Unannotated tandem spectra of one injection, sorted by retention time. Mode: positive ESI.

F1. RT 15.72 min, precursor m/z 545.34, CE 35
strong (>30%): 288.18 450.82 526.92 527.67
medium (5-30%): 191.07 201.00 266.18 319.30 377.31 397.28 399.23 408.79 430.90 431.95 451.88 501.44 508.94 526.30

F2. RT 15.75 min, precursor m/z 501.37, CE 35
strong (>30%): 482.85 483.76
medium (5-30%): 158.95 226.94 242.00 257.27 275.30 355.01 364.91 386.76 406.76 407.97 464.92 466.22 485.16
weak (<5%): 405.00 446.90 457.15

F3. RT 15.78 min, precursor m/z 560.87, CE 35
strong (>30%): 466.82 542.80
medium (5-30%): 158.92 423.85 424.91 446.80 448.26 465.56 484.85 517.07 524.86 540.70 541.92 543.87 551.60 560.74
weak (<5%): 460.35 484.16

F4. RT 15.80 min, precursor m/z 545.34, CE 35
strong (>30%): 288.12 526.87 527.75
medium (5-30%): 158.90 191.14 201.10 266.22 319.21 377.39 397.32 399.30 430.90 431.86 450.91 451.82 501.43 508.92 545.60

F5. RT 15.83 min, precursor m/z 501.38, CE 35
strong (>30%): 275.29 482.85 483.76
medium (5-30%): 159.10 242.15 257.11 364.91 373.30 387.06 388.30 405.12 406.72 407.80 425.80 438.78 464.75 465.61 501.71

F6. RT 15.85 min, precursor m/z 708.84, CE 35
strong (>30%): 572.87 594.05 594.75 614.76 690.68 691.57
medium (5-30%): 571.80 610.27 612.35 632.64 633.85 664.68 672.36 673.08 689.78 699.41 700.22 708.88

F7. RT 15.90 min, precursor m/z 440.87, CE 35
strong (>30%): 421.87 422.79
medium (5-30%): 159.02 305.00 325.86 326.97 343.48 346.15 346.99 395.87 397.21 400.05 405.04 420.93 423.84 441.03
weak (<5%): 304.08 439.20

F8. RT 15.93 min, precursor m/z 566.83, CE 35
strong (>30%): 430.89 472.92 548.12 548.94
medium (5-30%): 420.20 451.97 452.88 530.77 549.79 566.86
weak (<5%): 421.29 471.71

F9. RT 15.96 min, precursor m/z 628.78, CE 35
strong (>30%): 424.99 514.91 533.91 534.90 609.87 610.88
medium (5-30%): 491.91 492.88 513.94 542.90 564.86 568.53 584.89 591.89 593.01 608.05 608.85 611.85

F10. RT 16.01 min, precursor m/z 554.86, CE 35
strong (>30%): 409.19 460.82 536.24 537.00
medium (5-30%): 418.94 424.94 439.86 440.95 460.14 510.15 511.35 518.70 535.14 537.98 554.69
weak (<5%): 478.00 516.95 534.17

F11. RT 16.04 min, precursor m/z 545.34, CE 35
strong (>30%): 288.15 526.83 527.69
medium (5-30%): 191.16 201.17 266.13 319.27 377.32 397.21 399.26 430.87 432.04 451.00 451.84 500.19 501.49 508.97 545.66

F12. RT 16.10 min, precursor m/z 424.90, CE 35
strong (>30%): 158.86 330.95 406.88
medium (5-30%): 310.06 311.02 330.17 352.84 390.09 404.86 405.96 408.02 424.81
weak (<5%): 389.07

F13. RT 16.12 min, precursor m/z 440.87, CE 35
strong (>30%): 158.98 421.84 422.88
medium (5-30%): 325.74 326.77 346.20 347.04 360.73 363.74 396.78 399.61 403.80 405.02 423.96 440.86
weak (<5%): 395.33 412.88 431.26

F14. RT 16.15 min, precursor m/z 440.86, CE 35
strong (>30%): 158.94 421.98 422.89
medium (5-30%): 304.98 325.90 326.90 343.26 346.34 346.96 396.04 400.06 404.01 405.10 421.02 423.93 440.71
weak (<5%): 396.92

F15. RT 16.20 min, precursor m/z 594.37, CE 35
strong (>30%): 438.25 534.37 575.86 576.60
medium (5-30%): 310.30 458.95 479.92 480.96 500.05 500.99 533.65 557.85 575.25 594.48
weak (<5%): 420.35 457.74 573.83

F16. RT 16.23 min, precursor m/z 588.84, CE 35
strong (>30%): 494.78 570.18 570.95
medium (5-30%): 418.22 442.22 452.87 474.18 475.09 492.79 493.75 531.85 543.13 552.37 553.11 561.15 568.97 571.93 588.89

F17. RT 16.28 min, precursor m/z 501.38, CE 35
strong (>30%): 482.85 483.84
medium (5-30%): 257.19 275.12 355.22 364.85 373.15 386.97 388.08 406.86 407.82 456.05 465.00 466.08 485.01 492.02
weak (<5%): 458.10 471.97

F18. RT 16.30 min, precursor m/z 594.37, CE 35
strong (>30%): 438.34 534.43 576.55
medium (5-30%): 310.18 420.41 479.86 499.88 500.87 575.63
weak (<5%): 557.92

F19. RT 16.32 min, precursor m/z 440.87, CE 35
strong (>30%): 421.77 422.85
medium (5-30%): 158.89 325.84 326.94 346.35 347.05 423.94 440.93
weak (<5%): 345.30 396.30 404.96 430.95

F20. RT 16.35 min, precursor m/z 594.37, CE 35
strong (>30%): 438.39 534.49 575.89 576.65
medium (5-30%): 310.27 420.32 458.79 479.85 480.79 500.06 500.94 533.85
weak (<5%): 594.56

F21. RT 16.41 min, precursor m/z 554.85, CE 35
strong (>30%): 409.19 461.08 536.01 536.85
medium (5-30%): 418.98 424.73 439.96 440.91 458.73 460.47 478.29 510.26 511.25 518.39 519.20 520.42 537.92 554.91

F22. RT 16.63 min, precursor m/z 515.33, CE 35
strong (>30%): 496.81 497.76 498.56
medium (5-30%): 175.11 242.21 257.08 274.24 341.19 379.64 380.26 401.00 416.25 420.91 421.93 424.26 480.27 481.34 494.90

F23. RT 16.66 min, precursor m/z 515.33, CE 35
strong (>30%): 420.87 496.83 498.13
medium (5-30%): 175.19 225.17 242.07 257.16 274.37 341.39 380.01 400.92 416.22 421.95 424.23 473.28 478.98 480.23 481.32

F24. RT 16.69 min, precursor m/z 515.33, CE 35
strong (>30%): 175.08 257.14 416.21 420.88 480.36 481.35 497.06 498.22
medium (5-30%): 242.20 274.30 341.16 368.25 379.98 385.46 401.11 421.81 478.97 496.36

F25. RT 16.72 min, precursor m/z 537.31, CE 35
strong (>30%): 519.29
medium (5-30%): 381.28 442.82 443.86 476.81 477.41 507.14 518.40
weak (<5%): 400.92 423.00 500.77 520.52

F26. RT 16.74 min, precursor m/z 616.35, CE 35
strong (>30%): 556.36 597.75
medium (5-30%): 501.64 521.81 522.84 536.30 574.43 579.76 596.29 598.88
weak (<5%): 553.10 577.29

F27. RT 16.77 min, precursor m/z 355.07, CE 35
strong (>30%): 266.98
medium (5-30%): 284.78 336.79 339.09

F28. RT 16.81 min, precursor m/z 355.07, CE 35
strong (>30%): 266.99
medium (5-30%): 284.88 336.97 339.10
weak (<5%): 336.36

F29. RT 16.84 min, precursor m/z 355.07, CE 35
strong (>30%): 267.03
medium (5-30%): 284.92 336.80

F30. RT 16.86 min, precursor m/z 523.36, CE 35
strong (>30%): 377.27 395.29 504.72 505.73
medium (5-30%): 267.24 408.96 428.85 429.84 486.90
weak (<5%): 386.86 503.08

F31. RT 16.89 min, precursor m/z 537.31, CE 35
strong (>30%): 477.39 519.44
medium (5-30%): 381.30 442.91 518.73
weak (<5%): 422.83 443.88 476.71 507.33

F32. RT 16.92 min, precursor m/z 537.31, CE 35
strong (>30%): 477.29 519.43
medium (5-30%): 381.25 442.94 518.75
weak (<5%): 443.94 520.57

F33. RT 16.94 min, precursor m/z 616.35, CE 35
strong (>30%): 556.40 597.74
medium (5-30%): 501.78 521.84 522.86 536.40 553.44 574.34 579.77 596.34 598.63
weak (<5%): 479.84 599.57

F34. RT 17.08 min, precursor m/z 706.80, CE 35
strong (>30%): 592.66 612.82 646.09 670.27 688.51 689.39
medium (5-30%): 570.21 570.86 591.33 601.98 610.52 611.99 662.97 671.24 684.62 686.06 687.31 706.73

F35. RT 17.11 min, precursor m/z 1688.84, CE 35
strong (>30%): 1597.00 1657.72
medium (5-30%): 1552.28 1670.58
weak (<5%): 1574.31

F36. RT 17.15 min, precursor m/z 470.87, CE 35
strong (>30%): 357.09 452.10 452.92
medium (5-30%): 334.97 373.65 374.87 376.75 412.10 413.15 426.20 427.02 434.98 451.13 453.97 461.88 470.72
weak (<5%): 397.70 434.06

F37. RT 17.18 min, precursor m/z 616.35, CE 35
strong (>30%): 556.38
medium (5-30%): 501.73 521.80 536.42 553.33 574.42 596.32 597.75 598.78
weak (<5%): 522.74 579.79

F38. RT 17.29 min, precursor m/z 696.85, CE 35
strong (>30%): 560.79 582.83 602.82 678.66
medium (5-30%): 581.80 600.03 620.48 633.45 636.20 650.62 652.87 654.24 658.41 661.29 676.49 679.88 681.48 686.96

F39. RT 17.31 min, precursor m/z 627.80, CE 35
strong (>30%): 567.28 591.25 608.88 609.92
medium (5-30%): 422.21 490.98 491.91 512.94 513.84 532.74 533.90 585.32 589.22 592.18 607.20
weak (<5%): 421.26 499.10 531.05

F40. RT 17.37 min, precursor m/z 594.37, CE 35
strong (>30%): 438.36 534.41 576.37
medium (5-30%): 310.19 420.32 479.91 533.60 577.53
weak (<5%): 500.87

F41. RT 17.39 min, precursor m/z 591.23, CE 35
strong (>30%): 531.22 572.78
medium (5-30%): 476.50 477.23 496.29 496.95 530.32 546.15 547.17 555.08 573.68
weak (<5%): 454.34 497.80 553.12 582.50

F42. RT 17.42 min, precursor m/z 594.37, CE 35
strong (>30%): 438.29 534.30 576.53
medium (5-30%): 310.25 420.28 479.75 500.96 575.69 577.61
weak (<5%): 499.90 558.10

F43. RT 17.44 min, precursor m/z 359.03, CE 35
strong (>30%): 340.91
medium (5-30%): 268.02 269.96 338.83 341.85 358.66
weak (<5%): 264.92

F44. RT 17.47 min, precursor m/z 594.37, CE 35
strong (>30%): 438.22 534.41 576.32
medium (5-30%): 310.32 420.35 479.89 533.57
weak (<5%): 499.79 500.96

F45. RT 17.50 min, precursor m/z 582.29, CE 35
strong (>30%): 454.24 521.33 563.97 564.82
medium (5-30%): 297.15 467.69 487.79 488.92 522.29 545.89 562.39 563.34 573.26
weak (<5%): 446.97 539.25 551.88 560.90 572.23

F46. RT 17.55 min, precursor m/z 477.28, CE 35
strong (>30%): 247.13 458.92 460.00
medium (5-30%): 236.12 335.31 347.36 363.08 364.00 380.85 382.87 383.86 394.25 406.29 432.84 441.15 442.38 443.45 467.92

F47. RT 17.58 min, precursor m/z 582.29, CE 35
strong (>30%): 454.31 521.26 563.81 564.70
medium (5-30%): 383.25 446.99 467.89 487.90 488.85 522.24 538.29 539.26 545.97 546.92 561.19 562.41 572.60
weak (<5%): 297.15

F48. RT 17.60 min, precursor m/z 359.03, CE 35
strong (>30%): 340.89
medium (5-30%): 264.91 268.15 270.15 327.00 341.91 358.82
weak (<5%): 269.13 339.45 342.81

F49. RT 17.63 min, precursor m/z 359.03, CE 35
strong (>30%): 340.93
medium (5-30%): 264.87 268.18 269.08 270.04 271.03 326.93 341.93 358.94
weak (<5%): 278.93 322.87 338.77

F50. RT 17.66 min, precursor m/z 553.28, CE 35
strong (>30%): 493.25 534.78
medium (5-30%): 422.40 438.46 458.88 518.20 535.66 536.40
weak (<5%): 516.72

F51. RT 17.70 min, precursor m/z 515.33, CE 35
strong (>30%): 175.15 242.12 257.17 480.40 481.44 497.22 498.31
medium (5-30%): 158.05 214.09 225.00 271.12 274.12 341.16 367.14 368.19 385.27 402.24 420.60

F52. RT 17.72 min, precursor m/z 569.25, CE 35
strong (>30%): 509.15
medium (5-30%): 454.78 550.93 551.83
weak (<5%): 550.21

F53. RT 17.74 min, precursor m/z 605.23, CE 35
strong (>30%): 544.24 569.28 586.31 586.94 587.55
medium (5-30%): 468.79 476.38 490.34 490.99 508.13 510.70 545.27 550.07 568.17 583.01 584.15 589.64 595.22

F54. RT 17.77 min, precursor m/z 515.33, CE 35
strong (>30%): 175.08 242.00 257.08 480.28 481.35 497.40 498.38
medium (5-30%): 158.06 225.16 271.26 274.22 341.28 367.16 368.23 385.14 416.23 463.35 496.57

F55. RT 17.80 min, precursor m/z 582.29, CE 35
strong (>30%): 454.35 521.29 563.92
medium (5-30%): 281.21 453.75 467.80 487.73 488.83 522.35 539.21 540.68 546.25 561.25 562.10 563.02 564.87 565.61 572.79

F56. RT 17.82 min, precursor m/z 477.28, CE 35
strong (>30%): 236.10 406.25 442.37 458.80 459.72
medium (5-30%): 247.30 335.40 347.16 362.92 364.16 365.20 380.91 383.03 417.11 443.32 460.40 467.74 476.97

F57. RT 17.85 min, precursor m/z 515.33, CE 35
strong (>30%): 175.05 242.08 257.28 480.31 481.41 497.53 498.41
medium (5-30%): 158.07 214.05 225.06 271.21 274.14 341.16 367.11 368.10 385.28 463.20 496.64

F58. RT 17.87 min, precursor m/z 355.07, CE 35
strong (>30%): 267.11
medium (5-30%): 285.00 336.84
weak (<5%): 339.00

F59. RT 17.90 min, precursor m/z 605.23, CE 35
strong (>30%): 544.19 569.19 586.26 587.20
medium (5-30%): 476.29 491.05 508.23 509.06 510.60 545.15 550.09 568.26 572.49 582.65 583.63 584.41 588.08 595.56

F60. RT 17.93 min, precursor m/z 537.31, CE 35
strong (>30%): 477.20 519.42
medium (5-30%): 381.23 518.77
weak (<5%): 520.40

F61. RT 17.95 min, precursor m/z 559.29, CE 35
strong (>30%): 499.28
medium (5-30%): 440.30 517.38 541.14 542.17
weak (<5%): 219.17 428.30

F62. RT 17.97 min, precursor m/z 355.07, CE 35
strong (>30%): 267.00
medium (5-30%): 284.94 336.94
weak (<5%): 338.90

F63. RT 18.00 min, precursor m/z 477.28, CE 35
strong (>30%): 236.17 442.22 458.97 460.05
medium (5-30%): 247.14 335.28 347.38 362.64 363.90 374.21 380.69 382.88 383.87 406.20 432.40 441.09 443.37 458.15

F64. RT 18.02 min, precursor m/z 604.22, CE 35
strong (>30%): 509.71 544.18 568.11 585.90 586.62
medium (5-30%): 399.14 490.04 508.24 510.76 524.39 543.37 550.07 561.50 567.33 582.80 583.47 585.09 594.93

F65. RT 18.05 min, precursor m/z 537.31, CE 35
strong (>30%): 477.21 519.34
medium (5-30%): 381.25 518.70
weak (<5%): 520.31

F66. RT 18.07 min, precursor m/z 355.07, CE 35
strong (>30%): 267.01
medium (5-30%): 285.05 336.91

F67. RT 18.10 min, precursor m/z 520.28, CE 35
strong (>30%): 477.32 501.84
medium (5-30%): 425.70 478.34 502.91
weak (<5%): 305.31 426.84 484.25

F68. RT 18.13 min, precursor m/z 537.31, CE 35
strong (>30%): 477.24 519.44
medium (5-30%): 381.21 518.74 520.44

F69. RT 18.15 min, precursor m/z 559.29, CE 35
strong (>30%): 499.33
medium (5-30%): 440.29 517.28 540.49 541.40
weak (<5%): 428.23 479.21 542.35

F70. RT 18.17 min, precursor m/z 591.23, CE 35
strong (>30%): 531.30 573.25
medium (5-30%): 476.24 477.08 496.93 530.33 546.12 547.10 554.82 572.21
weak (<5%): 553.10

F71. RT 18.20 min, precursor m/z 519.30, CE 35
strong (>30%): 477.30 501.19
medium (5-30%): 404.80 424.86 425.91 447.16 475.23 499.15 500.52 502.24 509.96
weak (<5%): 305.14 442.72 482.95

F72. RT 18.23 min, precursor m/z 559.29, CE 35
strong (>30%): 499.36
medium (5-30%): 440.28 479.26 517.29 541.15 542.15

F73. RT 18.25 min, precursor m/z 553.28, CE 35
strong (>30%): 493.29
medium (5-30%): 422.23 438.21 511.22 518.30 534.30 535.14 536.15

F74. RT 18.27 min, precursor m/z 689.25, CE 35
strong (>30%): 575.24 629.34
medium (5-30%): 553.12 628.36 653.07 670.28 671.12 672.27
weak (<5%): 515.36 569.24

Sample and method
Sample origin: Homo sapiens
Acquired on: Thermo LTQ XL
Method: gel loaded with 175ug_Peptide
Treatment: exercise on treadmill
Material: sweat
Fraction: gel slice 9
This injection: chromatography: Reversed phase; Easy-Spray PepMap 50µm x 150µm, 100Å, 2µm
Data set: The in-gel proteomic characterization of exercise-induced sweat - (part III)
